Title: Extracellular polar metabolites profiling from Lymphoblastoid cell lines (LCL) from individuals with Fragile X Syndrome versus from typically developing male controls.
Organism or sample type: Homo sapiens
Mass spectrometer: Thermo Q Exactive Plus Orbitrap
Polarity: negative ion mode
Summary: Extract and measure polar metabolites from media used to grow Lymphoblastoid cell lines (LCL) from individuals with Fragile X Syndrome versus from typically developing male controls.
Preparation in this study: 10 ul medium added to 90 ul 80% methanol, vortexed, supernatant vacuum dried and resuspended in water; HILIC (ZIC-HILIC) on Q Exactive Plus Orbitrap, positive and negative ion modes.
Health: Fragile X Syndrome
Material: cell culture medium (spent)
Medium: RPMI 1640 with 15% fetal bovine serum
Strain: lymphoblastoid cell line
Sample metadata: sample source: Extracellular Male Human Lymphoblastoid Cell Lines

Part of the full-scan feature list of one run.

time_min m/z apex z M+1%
8.60 208.020 6.5e4 - -
8.60 132.019 4.9e4 - -
8.63 162.892 5.7e4 - -
8.63 140.034 4.3e4 - -
8.63 257.034 7.6e4 - -
8.65 286.060 9.3e4 1 6
8.65 338.067 6.0e4 - -
8.65 112.998 4.5e4 - -
8.65 285.964 4.3e4 - -
8.66 272.883 4.5e5 - -
8.68 85.998 2.4e5 - -
8.68 337.051 2.2e5 - -
8.68 105.988 2.0e5 - -
8.68 192.911 2.0e5 - -
8.68 173.056 1.2e5 - -
8.68 394.134 8.1e4 - -
8.68 91.039 5.6e4 - -
8.68 339.047 4.6e4 - -
8.68 382.101 1.0e5 1 12
8.68 372.996 6.0e4 - -
8.70 99.924 4.2e5 - -
8.70 130.040 2.3e5 - -
8.70 146.035 1.5e5 - -
8.70 359.045 1.3e5 - -
8.70 135.055 7.8e4 - -
8.70 134.071 7.0e4 - -
8.70 110.071 6.9e4 - -
8.70 248.973 6.9e4 - -
8.70 274.881 5.9e4 - -
8.70 109.076 5.2e4 - -
8.71 339.988 9.9e4 1 13
8.72 146.038 4.0e5 - -
8.72 371.001 1.4e5 - -
8.72 128.029 1.3e5 - -
8.72 273.883 1.1e5 - -
8.72 177.040 7.5e4 - -
8.72 185.974 6.1e4 - -
8.72 129.031 5.8e4 - -
8.72 338.053 4.7e4 - -
8.73 488.162 1.3e5 - -
8.75 337.063 3.9e5 - -
8.75 215.960 2.9e5 - -
8.75 349.019 2.6e5 - -
8.75 139.980 2.1e5 - -
8.75 186.025 1.9e5 - -
8.75 191.019 1.6e5 - -
8.75 202.980 1.2e5 - -
8.75 219.976 8.8e4 - -
8.75 170.996 8.7e4 - -
8.75 506.085 8.3e4 - -
8.75 103.998 7.8e4 - -
8.75 88.003 7.7e4 - -
8.75 199.986 7.4e4 - -
8.75 350.016 7.3e4 - -
8.75 432.924 7.2e4 - -
8.75 166.959 7.0e4 - -
8.75 105.037 6.8e4 - -
8.75 228.960 6.3e4 1 16
8.75 164.115 4.9e4 - -
8.75 357.035 4.7e4 - -
8.75 84.950 4.4e4 - -
8.75 432.674 4.4e4 - -
8.75 247.969 1.6e5 - -
8.75 351.014 9.2e4 - -
8.75 540.038 5.2e4 - -
8.77 95.979 3.4e5 - -
8.77 103.058 3.3e5 - -
8.77 243.977 3.2e5 - -
8.77 181.975 3.1e5 - -
8.77 315.069 3.1e5 1 19
8.77 147.042 3.0e5 - -
8.77 267.012 2.1e5 1 13
8.77 866.857 1.3e5 2 53
8.77 77.968 1.3e5 - -
8.77 331.055 7.2e4 - -
8.77 98.938 7.1e4 - -
8.77 357.134 5.8e4 - -
8.77 219.175 5.7e4 - -
8.77 221.971 5.2e4 - -
8.77 99.044 5.1e4 - -
8.77 371.998 5.1e4 - -
8.77 220.973 4.4e4 - -
8.77 110.975 4.3e4 - -
8.78 297.022 2.1e5 1 8
8.80 186.040 2.2e5 - -
8.80 344.082 9.0e4 - -
8.80 142.050 8.0e4 - -
8.80 323.949 7.9e4 1 13
8.80 96.984 6.6e4 - -
8.80 254.067 5.6e4 - -
8.80 203.979 4.9e4 - -
8.80 346.138 4.7e4 - -
8.82 175.046 3.8e5 - -
8.82 214.048 3.5e5 - -
8.82 101.932 1.6e5 - -
8.82 146.064 1.3e5 - -
8.82 267.072 1.3e5 - -
8.82 866.356 1.2e5 1 58
8.82 128.030 1.0e5 - -
8.82 164.071 7.3e4 - -
